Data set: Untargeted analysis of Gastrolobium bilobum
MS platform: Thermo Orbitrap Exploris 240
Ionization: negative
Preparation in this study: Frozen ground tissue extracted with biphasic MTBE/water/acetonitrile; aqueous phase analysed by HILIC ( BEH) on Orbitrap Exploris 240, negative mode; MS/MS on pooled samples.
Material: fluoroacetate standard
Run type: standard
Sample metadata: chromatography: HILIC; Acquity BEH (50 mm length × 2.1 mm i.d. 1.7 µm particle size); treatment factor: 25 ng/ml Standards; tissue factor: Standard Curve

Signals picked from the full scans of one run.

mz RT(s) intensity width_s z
300.9741 117 8.1e4 2 -
504.9368 117 7.7e4 2 -
436.9490 117 7.4e4 2 -
232.9867 117 6.7e4 2 -
611.8605 117 3.5e4 1 -
123.9021 117 3.4e4 2 -
96.0203 117 3.0e4 2 -
68.0142 117 3.1e4 2 -
118.0159 117 2.6e4 3 -
306.9192 117 1.2e5 8 -
374.9065 117 9.8e4 7 -
173.9261 117 8.3e4 3 -
442.8940 117 8.2e4 4 -
333.9382 118 8.9e4 8 -
227.0601 118 4.9e4 3 -
168.9894 118 3.7e4 5 -
203.0738 118 2.9e4 15 -
240.9288 118 3.5e4 16 -
134.0347 118 3.3e4 3 -
100.9044 118 2.9e4 4 -
82.0285 118 3.7e4 4 -
317.1118 118 2.6e4 2 -
231.9448 118 2.5e4 2 -
68.9958 118 7.7e4 2 -
463.8810 118 2.4e4 1 -
469.9131 118 5.0e4 3 -
308.9162 118 4.8e4 5 -
230.9698 118 4.4e4 3 -
578.8685 118 3.3e4 5 -
184.9844 118 2.8e4 2 -
182.9803 118 2.5e4 2 -
144.9775 118 3.8e4 6 -
530.8656 119 1.1e5 10 -
178.8152 119 5.1e4 6 -
407.8992 119 2.9e4 1 -
327.9065 119 2.6e4 2 -
100.9051 119 5.5e4 2 -
478.8512 119 3.5e4 1 -
98.9719 119 3.4e4 7 -
223.7983 119 2.8e4 3 -
666.8401 119 2.6e4 3 -
157.8720 119 1.5e5 8 -
112.0152 119 3.7e4 1 -
68.9957 119 6.9e4 2 -
510.8813 119 4.8e4 5 -
91.0124 120 3.8e4 1 -
90.9931 120 3.0e4 3 -
68.0142 120 2.4e4 1 -
91.0107 120 5.4e4 4 -
322.9137 120 2.5e4 3 -
401.9255 120 6.2e4 10 -
571.8687 120 3.5e4 4 -
400.9092 120 7.8e4 8 -
121.0394 120 3.6e4 3 -
180.8131 120 2.8e4 3 -
147.0187 120 3.1e4 6 -
91.0246 120 4.2e4 1 -
231.9241 120 3.0e4 3 -
91.0164 120 2.8e4 1 -
84.9907 120 2.7e4 9 -
231.9458 120 2.4e4 3 -
265.9506 120 5.8e4 13 -
144.8944 120 3.0e4 5 -
102.9487 120 2.7e4 4 -
463.8814 120 2.5e4 1 -
87.0087 121 8.6e4 24 -
598.8530 121 6.4e4 6 -
68.9958 121 5.5e4 2 -
129.9364 121 3.6e4 13 -
236.7589 121 2.9e4 4 -
332.9220 121 9.9e4 17 -
96.0203 121 4.4e4 3 -
194.9887 121 3.8e4 5 -
100.9050 121 3.8e4 1 -
464.8805 121 2.4e4 1 -
384.8620 121 1.2e5 19 -
82.0285 121 3.1e4 3 -
172.8680 121 3.0e4 1 -
271.1664 121 2.3e4 1 -
462.8783 121 2.0e5 18 -
159.8694 121 3.6e4 3 -
119.9469 122 2.4e4 1 -
134.0346 122 3.1e4 2 -
436.8957 122 4.4e4 13 -
100.9046 122 3.8e4 2 -
452.8496 122 3.7e4 7 -
79.0176 122 3.5e4 2 -
157.0118 122 3.4e4 4 -
180.8128 123 2.8e4 3 -
182.9803 123 2.7e4 1 -
451.8680 123 2.5e4 1 -
144.8944 123 3.1e4 1 -
138.8601 123 1.0e5 3 -
236.7588 123 3.5e4 2 -
339.9117 123 3.4e4 3 -
342.8767 123 2.6e4 4 -
254.9264 123 2.6e4 3 -
446.9062 123 2.4e4 5 -
176.8173 123 3.4e4 9 -
543.8740 123 4.1e4 10 -
